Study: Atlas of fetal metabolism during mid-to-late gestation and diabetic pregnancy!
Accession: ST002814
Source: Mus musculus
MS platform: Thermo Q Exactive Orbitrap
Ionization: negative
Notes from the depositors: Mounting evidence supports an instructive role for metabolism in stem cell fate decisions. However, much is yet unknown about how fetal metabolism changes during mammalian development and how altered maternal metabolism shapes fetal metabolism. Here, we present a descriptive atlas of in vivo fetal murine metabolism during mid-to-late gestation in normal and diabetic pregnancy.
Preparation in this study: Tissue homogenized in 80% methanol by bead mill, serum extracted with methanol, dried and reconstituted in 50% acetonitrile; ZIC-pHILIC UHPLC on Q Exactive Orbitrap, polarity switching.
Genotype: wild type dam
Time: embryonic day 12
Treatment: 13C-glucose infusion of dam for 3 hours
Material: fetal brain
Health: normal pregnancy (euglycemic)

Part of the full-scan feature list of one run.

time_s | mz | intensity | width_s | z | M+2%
637 | 406.0022 | 3.7e4 | 24 | - | -
637 | 482.9942 | 3.6e4 | 17 | - | -
637 | 273.4631 | 3.3e4 | 20 | - | -
637 | 553.9177 | 3.3e4 | 13 | - | -
637 | 183.0280 | 2.7e4 | 31 | - | -
637 | 447.0306 | 2.4e4 | 24 | - | -
637 | 554.9174 | 2.4e4 | 17 | - | -
637 | 512.9185 | 2.2e4 | 20 | - | -
637 | 507.4366 | 2.0e4 | 13 | - | -
637 | 501.9309 | 2.0e4 | 17 | - | -
637 | 100.0386 | 1.6e4 | 107 | - | -
637 | 560.9344 | 1.6e4 | 17 | - | -
637 | 137.0225 | 1.2e4 | 488 | - | -
640 | 493.9424 | 1.7e5 | 20 | 2 | -
640 | 507.9367 | 1.5e5 | 24 | 1 | -
640 | 253.4654 | 9.8e4 | 24 | 2 | -
640 | 509.9439 | 9.0e4 | 24 | 1 | -
640 | 290.9658 | 7.7e4 | 17 | 1 | 24
640 | 254.4687 | 6.7e4 | 24 | 2 | -
640 | 111.0181 | 6.5e4 | 34 | - | -
640 | 240.9751 | 5.2e4 | 24 | - | -
640 | 505.4308 | 4.4e4 | 17 | 1 | -
640 | 192.0485 | 4.3e4 | 23 | - | -
640 | 158.9230 | 4.1e4 | 24 | - | -
640 | 86.0310 | 4.0e4 | 20 | - | -
640 | 323.0263 | 4.0e4 | 27 | - | -
640 | 496.4504 | 3.9e4 | 17 | 2 | -
640 | 392.9010 | 3.4e4 | 27 | - | -
640 | 515.9219 | 3.1e4 | 17 | - | -
640 | 445.0240 | 3.0e4 | 27 | - | -
640 | 200.9916 | 2.5e4 | 20 | - | -
640 | 542.8852 | 2.1e4 | 24 | - | -
640 | 408.0091 | 2.0e4 | 17 | - | -
640 | 273.9646 | 2.0e4 | 13 | - | -
640 | 547.9328 | 1.9e4 | 24 | - | -
640 | 260.9654 | 1.8e4 | 17 | - | -
640 | 123.9002 | 1.5e4 | 98 | - | -
640 | 548.8902 | 1.4e4 | 20 | - | -
640 | 120.7403 | 1.4e4 | 17 | - | -
640 | 536.8772 | 1.2e4 | 20 | - | -
